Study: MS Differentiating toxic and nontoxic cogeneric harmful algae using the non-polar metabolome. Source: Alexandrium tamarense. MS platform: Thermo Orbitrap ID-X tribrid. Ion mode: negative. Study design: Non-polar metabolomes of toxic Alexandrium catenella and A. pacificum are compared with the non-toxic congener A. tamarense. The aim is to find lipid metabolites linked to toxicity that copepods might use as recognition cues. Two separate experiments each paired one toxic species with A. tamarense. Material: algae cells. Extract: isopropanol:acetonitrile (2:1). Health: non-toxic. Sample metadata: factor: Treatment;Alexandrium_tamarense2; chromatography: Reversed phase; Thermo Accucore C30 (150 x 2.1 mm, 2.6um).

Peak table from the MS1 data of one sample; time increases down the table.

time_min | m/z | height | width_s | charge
4.79 | 627.464 | 2.8e5 | 4 | 1
4.79 | 789.529 | 1.6e5 | 4 | 1
4.80 | 709.505 | 1.0e6 | 5 | 1
4.80 | 523.474 | 7.5e5 | 12 | -
4.80 | 1161.976 | 5.2e5 | 4 | 1
4.80 | 684.524 | 4.6e5 | 9 | 1
4.80 | 654.531 | 4.4e5 | 5 | 1
4.80 | 699.476 | 4.1e5 | 5 | 1
4.80 | 830.592 | 2.2e5 | 8 | 1
4.80 | 686.476 | 2.2e5 | 4 | 1
4.80 | 1249.942 | 2.1e5 | 5 | -
4.81 | 676.484 | 8.2e5 | 6 | -
4.81 | 1124.661 | 4.2e5 | 5 | 1
4.81 | 706.644 | 2.7e5 | 15 | -
4.81 | 769.547 | 2.3e5 | 7 | -
4.81 | 745.468 | 2.1e5 | 6 | 1
4.81 | 589.556 | 1.6e5 | 7 | 1
4.82 | 752.516 | 6.2e5 | 4 | -
4.82 | 975.956 | 4.8e5 | 3 | 1
4.82 | 593.587 | 2.2e5 | 7 | 1
4.82 | 917.544 | 1.8e5 | 4 | -
4.82 | 633.473 | 1.8e5 | 5 | -
4.82 | 841.656 | 1.8e5 | 7 | 1
4.83 | 843.527 | 7.6e5 | 4 | 1
4.83 | 663.630 | 7.1e5 | 6 | 1
4.83 | 636.521 | 6.8e5 | 5 | 1
4.83 | 493.463 | 5.8e5 | 7 | 1
4.83 | 693.640 | 4.0e5 | 8 | 1
4.83 | 979.668 | 1.6e5 | 5 | 1
4.83 | 1326.977 | 1.5e5 | 7 | -
4.83 | 797.521 | 1.5e5 | 3 | -
4.83 | 513.457 | 1.4e5 | 5 | -
4.84 | 844.571 | 5.6e5 | 4 | 1
4.84 | 779.547 | 5.0e5 | 4 | 1
4.84 | 791.652 | 5.0e5 | 5 | 1
4.84 | 659.489 | 3.9e5 | 4 | 1
4.84 | 842.555 | 3.1e5 | 5 | 1
4.85 | 661.614 | 8.8e5 | 6 | 1
4.85 | 581.457 | 5.7e5 | 4 | 1
4.85 | 549.490 | 5.2e5 | 6 | 1
4.85 | 1275.958 | 2.1e5 | 4 | 1
4.86 | 729.531 | 1.0e6 | 4 | 1
4.86 | 702.500 | 9.6e5 | 4 | -
4.86 | 705.640 | 5.2e5 | 15 | -
4.86 | 680.628 | 3.7e5 | 34 | 1
4.86 | 845.688 | 2.9e5 | 6 | -
4.86 | 771.484 | 2.7e5 | 6 | 1
4.86 | 689.500 | 2.6e5 | 6 | 1
4.86 | 655.515 | 2.3e5 | 4 | 1
4.86 | 825.566 | 2.1e5 | 6 | -
4.86 | 773.558 | 2.0e5 | 8 | -
4.86 | 1301.974 | 1.8e5 | 4 | 1
4.86 | 649.460 | 1.4e5 | 3 | -
4.87 | 903.582 | 5.4e5 | 4 | 1
4.87 | 826.569 | 2.1e5 | 3 | 1
4.87 | 568.494 | 1.5e5 | 3 | -
4.88 | 785.536 | 2.2e5 | 5 | 1
4.88 | 1025.374 | 1.8e5 | 4 | -
4.90 | 829.544 | 2.4e5 | 5 | 1
4.92 | 1107.703 | 2.5e5 | 6 | -
4.93 | 750.529 | 5.2e5 | 5 | 1
4.93 | 606.510 | 2.1e5 | 6 | 1
4.94 | 624.520 | 4.7e5 | 4 | 1
4.95 | 810.276 | 3.6e5 | 4 | 1
4.95 | 159.975 | 2.9e5 | 6 | -
4.95 | 870.587 | 2.3e5 | 6 | 1
4.95 | 1108.706 | 1.5e5 | 6 | 1
4.96 | 991.631 | 2.1e5 | 7 | 1
4.96 | 829.522 | 2.0e5 | 4 | 1
4.96 | 1201.943 | 1.8e5 | 4 | 1
4.96 | 652.484 | 5.1e5 | 5 | 1
4.96 | 627.464 | 2.5e5 | 6 | 1
4.96 | 666.531 | 2.5e5 | 4 | 1
4.98 | 692.547 | 1.9e5 | 5 | 1
4.98 | 923.525 | 1.5e5 | 7 | -
5.00 | 855.537 | 5.5e5 | 6 | 1
5.01 | 523.486 | 8.5e5 | 7 | 1
5.01 | 703.563 | 1.7e5 | 6 | 1
5.01 | 830.637 | 1.6e5 | 4 | -
5.02 | 580.494 | 9.5e5 | 5 | 1
5.02 | 345.104 | 1.7e5 | 27 | -
5.03 | 753.512 | 9.8e5 | 4 | 1
5.03 | 663.629 | 5.8e5 | 19 | 1
5.03 | 752.516 | 2.4e5 | 5 | -
5.04 | 955.667 | 2.1e5 | 5 | 1
5.05 | 649.614 | 9.4e5 | 27 | 1
5.05 | 563.504 | 5.8e5 | 8 | 1
5.05 | 709.505 | 2.8e5 | 5 | 1
5.05 | 739.515 | 1.7e5 | 4 | 1
5.06 | 727.496 | 1.3e6 | 5 | 1
5.06 | 706.563 | 4.0e5 | 4 | 1
5.06 | 683.489 | 3.1e5 | 4 | 1
5.06 | 814.561 | 2.5e5 | 6 | 1
5.06 | 747.589 | 1.6e5 | 5 | -
5.07 | 675.629 | 2.9e5 | 9 | 1
5.07 | 248.961 | 2.1e5 | 9 | -
5.07 | 1325.974 | 1.7e5 | 5 | 1
5.07 | 745.672 | 1.5e5 | 18 | -
5.08 | 702.500 | 1.2e6 | 5 | -
5.08 | 716.523 | 3.5e5 | 6 | 1
5.08 | 726.500 | 3.3e5 | 5 | -
5.08 | 493.463 | 3.0e5 | 5 | 1
5.08 | 988.710 | 2.9e5 | 8 | 1
5.08 | 763.682 | 2.5e5 | 30 | -
5.08 | 757.562 | 1.7e5 | 5 | 1
5.08 | 655.515 | 9.7e5 | 4 | 1
5.08 | 659.489 | 5.3e5 | 4 | 1
5.08 | 677.584 | 3.5e5 | 4 | 1
5.08 | 1301.974 | 3.2e5 | 5 | 1
5.08 | 771.484 | 3.2e5 | 6 | 1
5.08 | 681.531 | 2.6e5 | 4 | 1
5.08 | 733.708 | 1.8e5 | 17 | 1
5.08 | 665.645 | 1.6e5 | 23 | 1
5.08 | 755.547 | 1.5e5 | 5 | 1
5.08 | 831.578 | 1.4e5 | 4 | -
5.09 | 635.598 | 1.2e6 | 6 | 1
5.09 | 605.587 | 7.7e5 | 4 | 1
5.09 | 1005.683 | 3.6e5 | 4 | 1
5.10 | 679.624 | 8.1e5 | 38 | -
5.10 | 801.565 | 7.4e5 | 4 | 1
5.10 | 818.592 | 2.9e5 | 5 | 1
5.10 | 972.715 | 1.5e5 | 8 | 1
5.11 | 373.010 | 1.8e5 | 14 | -
5.11 | 698.540 | 1.7e5 | 4 | 1
5.11 | 651.520 | 1.4e5 | 4 | 1
5.12 | 649.454 | 1.2e6 | 4 | 1
5.12 | 1174.293 | 5.8e5 | 4 | 1
5.12 | 1173.292 | 4.8e5 | 5 | -
5.12 | 1227.670 | 4.2e5 | 11 | -
5.12 | 639.484 | 3.3e5 | 10 | 1
5.12 | 703.599 | 2.6e5 | 5 | 1
5.12 | 685.505 | 1.5e5 | 4 | -
5.12 | 259.002 | 1.4e5 | 40 | -
5.13 | 729.512 | 1.1e6 | 4 | 1
5.13 | 299.099 | 3.4e5 | 24 | -
5.14 | 844.608 | 2.9e5 | 5 | 1
5.14 | 694.643 | 2.1e5 | 27 | -
5.15 | 779.652 | 5.5e5 | 5 | 1
5.15 | 789.625 | 3.2e5 | 7 | 1
5.15 | 728.516 | 2.7e5 | 5 | -
5.15 | 797.499 | 1.5e5 | 4 | -
5.17 | 811.552 | 1.4e5 | 8 | -
5.18 | 805.668 | 5.2e5 | 4 | 1
5.18 | 660.488 | 4.5e5 | 6 | 1
5.18 | 1080.698 | 1.9e5 | 4 | 1
5.19 | 1067.627 | 1.6e5 | 6 | 1
5.20 | 653.480 | 5.2e5 | 4 | 1
5.20 | 1228.674 | 3.5e5 | 11 | 1
5.20 | 855.559 | 2.2e5 | 4 | 1
5.20 | 652.484 | 1.6e5 | 4 | -
5.21 | 627.464 | 5.7e5 | 4 | 1
5.21 | 584.525 | 4.3e5 | 4 | 1
5.22 | 642.531 | 9.0e5 | 4 | 1
5.22 | 785.566 | 6.1e5 | 5 | 1
5.22 | 753.555 | 2.1e5 | 4 | 1
5.22 | 695.503 | 1.9e5 | 5 | -
5.22 | 686.503 | 1.7e5 | 6 | -
5.22 | 853.554 | 1.6e5 | 5 | 1
5.22 | 817.729 | 1.4e5 | 18 | -
5.23 | 719.656 | 8.7e5 | 33 | -
5.23 | 749.534 | 4.2e5 | 6 | 1
5.23 | 800.553 | 2.0e5 | 4 | -
5.23 | 731.594 | 1.9e5 | 6 | 1
5.24 | 1253.974 | 7.0e5 | 6 | -
5.24 | 665.500 | 6.9e5 | 4 | 1
5.24 | 1279.973 | 5.6e5 | 5 | 1
5.24 | 509.495 | 3.4e5 | 17 | 1
5.24 | 571.497 | 2.0e5 | 4 | -
5.24 | 638.536 | 1.7e5 | 6 | -
5.24 | 793.693 | 1.6e5 | 28 | -
5.24 | 820.712 | 1.5e5 | 6 | 1
5.24 | 524.514 | 1.5e5 | 7 | -
5.25 | 1066.655 | 7.7e5 | 4 | 1
5.25 | 537.490 | 5.5e5 | 16 | 1
5.25 | 747.484 | 2.7e5 | 7 | 1
5.25 | 1255.980 | 2.7e5 | 6 | -
5.25 | 1225.981 | 1.8e5 | 4 | 1
5.25 | 1252.976 | 1.8e5 | 6 | -
5.26 | 635.489 | 1.2e6 | 4 | 1
5.26 | 577.520 | 4.2e5 | 14 | 1
5.26 | 565.520 | 2.6e5 | 10 | 1
5.26 | 625.460 | 1.7e5 | 4 | -
5.27 | 507.479 | 5.3e5 | 8 | 1
5.27 | 667.515 | 4.0e5 | 5 | -
5.27 | 622.541 | 2.8e5 | 3 | 1
5.27 | 580.494 | 2.8e5 | 4 | 1
5.27 | 1281.980 | 2.4e5 | 5 | 1
5.27 | 993.647 | 2.0e5 | 15 | 1
5.27 | 845.630 | 1.5e5 | 7 | 1
5.28 | 1254.977 | 5.7e5 | 6 | -
5.28 | 563.504 | 3.9e5 | 6 | 1
5.28 | 855.636 | 3.7e5 | 4 | 1
5.28 | 858.548 | 3.0e5 | 4 | 1
5.28 | 653.500 | 2.7e5 | 4 | 1
5.29 | 635.598 | 1.3e6 | 13 | 1
5.29 | 736.535 | 7.0e5 | 4 | 1
5.29 | 658.518 | 6.0e5 | 4 | 1
5.29 | 706.563 | 2.9e5 | 5 | 1
5.29 | 764.581 | 2.5e5 | 6 | 1
5.29 | 173.436 | 1.9e5 | 10 | -
